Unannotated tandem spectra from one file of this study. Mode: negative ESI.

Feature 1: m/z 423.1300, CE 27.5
m/z: 59.0125 Int.: 9 / m/z: 72.9917 Int.: 15 / m/z: 96.9587 Int.: 19 / m/z: 121.0646 Int.: 21 / m/z: 149.0595 Int.: 12 /
m/z: 163.0392 Int.: 15 / m/z: 165.0549 Int.: 24 / m/z: 175.0391 Int.: 18 / m/z: 227.1439 Int.: 23 / m/z: 243.1382 Int.: 7 /
m/z: 261.1509 Int.: 8 / m/z: 287.1290 Int.: 15 / m/z: 379.1400 Int.: 81 / m/z: 423.1329 Int.: 100

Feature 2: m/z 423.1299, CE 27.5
m/z: 71.0124 Int.: 5 / m/z: 72.9917 Int.: 28 / m/z: 73.0282 Int.: 3 / m/z: 96.9587 Int.: 30 / m/z: 121.0283 Int.: 3 /
m/z: 121.0646 Int.: 3 / m/z: 133.0648 Int.: 8 / m/z: 147.0441 Int.: 6 / m/z: 151.0755 Int.: 3 / m/z: 186.0680 Int.: 3 /
m/z: 243.1387 Int.: 3 / m/z: 361.1296 Int.: 8 / m/z: 379.1407 Int.: 8 / m/z: 423.1300 Int.: 100

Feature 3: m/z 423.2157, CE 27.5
m/z: 59.0124 Int.: 2 / m/z: 106.0410 Int.: 3 / m/z: 107.0488 Int.: 5 / m/z: 119.0489 Int.: 13 / m/z: 121.0282 Int.: 5 /
m/z: 133.0646 Int.: 3 / m/z: 295.2066 Int.: 4 / m/z: 297.2224 Int.: 44 / m/z: 298.2261 Int.: 2 / m/z: 341.2122 Int.: 100 /
m/z: 342.2163 Int.: 5

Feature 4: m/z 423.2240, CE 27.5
m/z: 59.0124 Int.: 100 / m/z: 71.0124 Int.: 56 / m/z: 73.0280 Int.: 9 / m/z: 85.0280 Int.: 11 / m/z: 89.0229 Int.: 84 /
m/z: 101.0230 Int.: 41 / m/z: 113.0231 Int.: 29 / m/z: 116.9272 Int.: 16 / m/z: 117.0179 Int.: 20 / m/z: 119.0337 Int.: 37 /
m/z: 143.0340 Int.: 6 / m/z: 161.0445 Int.: 7 / m/z: 179.0553 Int.: 18 / m/z: 423.2256 Int.: 36

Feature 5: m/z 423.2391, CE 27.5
m/z: 60.9917 Int.: 5 / m/z: 67.0175 Int.: 13 / m/z: 69.0331 Int.: 5 / m/z: 71.0124 Int.: 5 / m/z: 87.0073 Int.: 22 /
m/z: 93.0331 Int.: 100 / m/z: 111.0438 Int.: 15 / m/z: 113.0231 Int.: 4 / m/z: 155.0340 Int.: 4 / m/z: 173.0446 Int.: 50 /
m/z: 191.0554 Int.: 20 / m/z: 249.1857 Int.: 6 / m/z: 367.1401 Int.: 5 / m/z: 423.2384 Int.: 72

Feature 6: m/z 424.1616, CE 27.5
m/z: 61.9869 Int.: 100 / m/z: 368.1425 Int.: 2

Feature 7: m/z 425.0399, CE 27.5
m/z: 59.0124 Int.: 18 / m/z: 71.0124 Int.: 11 / m/z: 89.0230 Int.: 17 / m/z: 96.9587 Int.: 68 / m/z: 101.0230 Int.: 9 /
m/z: 113.0230 Int.: 7 / m/z: 119.0337 Int.: 7 / m/z: 121.0282 Int.: 12 / m/z: 139.0389 Int.: 68 / m/z: 179.0554 Int.: 5 /
m/z: 241.0022 Int.: 31 / m/z: 301.0930 Int.: 6 / m/z: 345.0828 Int.: 8 / m/z: 425.0399 Int.: 100

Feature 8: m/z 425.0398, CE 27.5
m/z: 79.9559 Int.: 3 / m/z: 93.0332 Int.: 2 / m/z: 96.9587 Int.: 95 / m/z: 121.0283 Int.: 3 / m/z: 138.0313 Int.: 5 /
m/z: 139.0389 Int.: 54 / m/z: 241.0022 Int.: 46 / m/z: 301.0932 Int.: 12 / m/z: 381.0496 Int.: 10 / m/z: 425.0399 Int.: 100

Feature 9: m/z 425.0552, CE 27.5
m/z: 71.0124 Int.: 3 / m/z: 72.9917 Int.: 16 / m/z: 108.0203 Int.: 28 / m/z: 123.0439 Int.: 13 / m/z: 149.0597 Int.: 12 /
m/z: 152.0104 Int.: 66 / m/z: 167.0340 Int.: 100 / m/z: 177.0548 Int.: 13 / m/z: 193.0500 Int.: 5 / m/z: 195.0656 Int.: 3 /
m/z: 305.1398 Int.: 3 / m/z: 351.1451 Int.: 18 / m/z: 381.1565 Int.: 5 / m/z: 425.0566 Int.: 7

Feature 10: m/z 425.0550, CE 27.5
m/z: 79.9559 Int.: 5 / m/z: 96.9587 Int.: 100 / m/z: 425.0553 Int.: 30

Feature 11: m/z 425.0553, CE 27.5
m/z: 72.9917 Int.: 2 / m/z: 79.9559 Int.: 2 / m/z: 96.9587 Int.: 100 / m/z: 149.0598 Int.: 3 / m/z: 177.0547 Int.: 3 /
m/z: 351.1450 Int.: 4 / m/z: 425.0553 Int.: 11

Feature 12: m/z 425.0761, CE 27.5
m/z: 82.9526 Int.: 3 / m/z: 85.0280 Int.: 9 / m/z: 93.0332 Int.: 8 / m/z: 94.9791 Int.: 5 / m/z: 109.0279 Int.: 3 /
m/z: 111.0438 Int.: 4 / m/z: 113.0232 Int.: 3 / m/z: 137.0233 Int.: 3 / m/z: 173.0450 Int.: 4 / m/z: 191.0554 Int.: 76 /
m/z: 233.0119 Int.: 11 / m/z: 251.0228 Int.: 6 / m/z: 407.0677 Int.: 4 / m/z: 425.0761 Int.: 100

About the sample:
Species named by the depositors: Ginkgo biloba
MS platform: Q Exactive
Data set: Reference metabolome of Ginkgo biloba, several tissues, redundant spectra removed
